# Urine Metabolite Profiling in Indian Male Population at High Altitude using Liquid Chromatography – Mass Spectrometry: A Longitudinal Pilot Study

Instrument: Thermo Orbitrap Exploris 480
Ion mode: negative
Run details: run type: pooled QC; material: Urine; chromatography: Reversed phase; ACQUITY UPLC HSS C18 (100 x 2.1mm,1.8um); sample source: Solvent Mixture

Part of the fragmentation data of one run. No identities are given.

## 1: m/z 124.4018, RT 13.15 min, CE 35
[96.960, 1000]

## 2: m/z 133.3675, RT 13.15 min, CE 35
[62.009, 364]; [87.045, 349]; [115.920, 1000]

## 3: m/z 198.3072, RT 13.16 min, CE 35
[61.988, 29]; [74.024, 38]; [123.902, 42]; [153.900, 34]; [155.107, 28]; [160.842, 323]; [162.839, 1000]

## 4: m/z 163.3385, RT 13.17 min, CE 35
[118.992, 1000]; [120.045, 262]; [127.870, 189]

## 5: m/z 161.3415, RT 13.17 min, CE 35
[57.035, 718]; [59.014, 689]; [73.029, 697]; [94.051, 511]; [99.045, 1000]; [117.915, 593]

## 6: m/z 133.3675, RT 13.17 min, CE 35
[62.009, 273]; [87.045, 303]; [115.920, 1000]

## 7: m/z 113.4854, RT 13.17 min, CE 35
[68.996, 1000]

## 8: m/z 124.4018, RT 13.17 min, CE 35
[96.960, 1000]

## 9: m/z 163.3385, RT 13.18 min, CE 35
[118.992, 1000]; [120.045, 243]; [136.040, 132]

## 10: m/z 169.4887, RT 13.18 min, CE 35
[68.885, 77]; [72.890, 80]; [85.029, 480]; [121.119, 81]; [124.885, 1000]; [125.883, 102]; [126.881, 312]; [134.865, 105]; [159.123, 101]

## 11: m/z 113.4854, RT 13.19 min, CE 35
[68.996, 1000]

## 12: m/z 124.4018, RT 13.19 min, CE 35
[96.960, 1000]

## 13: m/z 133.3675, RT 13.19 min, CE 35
[62.009, 404]; [87.045, 433]; [115.920, 1000]

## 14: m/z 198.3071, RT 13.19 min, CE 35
[61.988, 31]; [74.024, 39]; [123.902, 26]; [141.912, 20]; [153.900, 30]; [155.107, 34]; [160.842, 332]; [162.839, 1000]; [163.839, 25]

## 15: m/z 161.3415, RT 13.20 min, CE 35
[57.034, 692]; [99.045, 1000]; [117.915, 710]

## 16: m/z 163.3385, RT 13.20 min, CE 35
[118.992, 1000]; [120.045, 335]; [136.040, 232]

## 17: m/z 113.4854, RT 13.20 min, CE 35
[68.996, 1000]

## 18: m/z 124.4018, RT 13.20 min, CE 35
[96.960, 1000]

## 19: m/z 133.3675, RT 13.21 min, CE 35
[59.014, 415]; [62.009, 452]; [71.014, 353]; [87.045, 404]; [115.920, 1000]

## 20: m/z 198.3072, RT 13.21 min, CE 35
[61.988, 32]; [74.024, 34]; [123.902, 26]; [155.107, 25]; [160.842, 384]; [162.839, 1000]

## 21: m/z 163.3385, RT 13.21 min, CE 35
[65.016, 143]; [105.970, 138]; [118.992, 1000]; [120.045, 280]; [136.040, 174]; [148.878, 148]; [159.086, 149]

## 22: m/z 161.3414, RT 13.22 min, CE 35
[99.045, 1000]; [101.024, 522]; [114.991, 407]; [126.121, 417]

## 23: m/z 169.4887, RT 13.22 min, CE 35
[85.029, 626]; [124.885, 1000]; [125.884, 149]; [126.881, 363]; [134.865, 112]

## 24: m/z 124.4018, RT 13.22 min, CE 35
[96.960, 1000]

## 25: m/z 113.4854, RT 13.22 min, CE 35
[68.996, 1000]

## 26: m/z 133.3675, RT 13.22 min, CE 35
[62.009, 536]; [115.920, 1000]

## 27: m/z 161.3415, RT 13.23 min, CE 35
[53.064, 536]; [57.034, 1000]; [59.014, 575]; [83.003, 513]; [99.045, 926]; [158.943, 521]

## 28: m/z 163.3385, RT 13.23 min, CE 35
[108.134, 194]; [118.992, 1000]; [120.045, 332]

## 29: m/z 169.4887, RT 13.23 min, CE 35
[85.029, 613]; [124.885, 1000]; [126.881, 234]; [134.866, 136]

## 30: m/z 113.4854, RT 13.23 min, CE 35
[68.996, 1000]

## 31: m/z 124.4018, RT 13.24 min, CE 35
[96.960, 1000]

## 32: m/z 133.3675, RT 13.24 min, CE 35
[62.009, 271]; [87.045, 261]; [115.920, 1000]

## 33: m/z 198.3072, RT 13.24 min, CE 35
[61.988, 34]; [74.024, 32]; [123.902, 30]; [153.899, 29]; [155.107, 23]; [160.842, 361]; [162.839, 1000]

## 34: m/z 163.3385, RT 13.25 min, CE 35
[118.992, 1000]; [120.045, 454]; [136.040, 305]

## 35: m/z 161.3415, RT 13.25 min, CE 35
[57.035, 586]; [59.903, 525]; [99.045, 1000]

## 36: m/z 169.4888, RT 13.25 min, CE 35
[85.029, 433]; [124.885, 1000]; [126.092, 101]; [126.881, 292]

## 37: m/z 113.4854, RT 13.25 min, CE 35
[68.996, 1000]

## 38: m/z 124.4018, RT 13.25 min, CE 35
[96.960, 1000]

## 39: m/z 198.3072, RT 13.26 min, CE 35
[61.988, 40]; [74.024, 37]; [123.902, 40]; [137.097, 24]; [153.899, 40]; [155.107, 32]; [160.842, 351]; [162.839, 1000]

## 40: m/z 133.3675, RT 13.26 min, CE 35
[62.009, 303]; [87.045, 306]; [100.933, 247]; [115.920, 1000]

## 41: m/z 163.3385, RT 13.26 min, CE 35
[118.988, 166]; [118.992, 1000]; [120.045, 342]; [136.040, 206]

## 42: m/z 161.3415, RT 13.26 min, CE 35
[57.034, 1000]; [59.014, 864]; [94.073, 532]; [99.045, 980]; [125.872, 590]

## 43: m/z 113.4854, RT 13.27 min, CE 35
[68.996, 1000]

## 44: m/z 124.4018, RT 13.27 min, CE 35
[96.960, 1000]

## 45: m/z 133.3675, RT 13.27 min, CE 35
[115.920, 1000]

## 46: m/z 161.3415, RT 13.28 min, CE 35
[57.034, 733]; [59.014, 511]; [99.045, 1000]; [117.915, 540]

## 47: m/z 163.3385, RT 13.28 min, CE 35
[118.992, 1000]; [119.050, 169]; [120.045, 346]; [136.040, 151]

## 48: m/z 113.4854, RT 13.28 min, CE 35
[68.996, 1000]

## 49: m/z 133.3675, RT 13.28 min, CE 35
[62.009, 242]; [115.920, 1000]

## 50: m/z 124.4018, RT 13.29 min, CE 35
[96.960, 1000]

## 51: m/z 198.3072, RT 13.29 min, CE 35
[61.988, 29]; [74.024, 31]; [123.902, 41]; [153.900, 33]; [155.107, 38]; [160.842, 384]; [162.839, 1000]
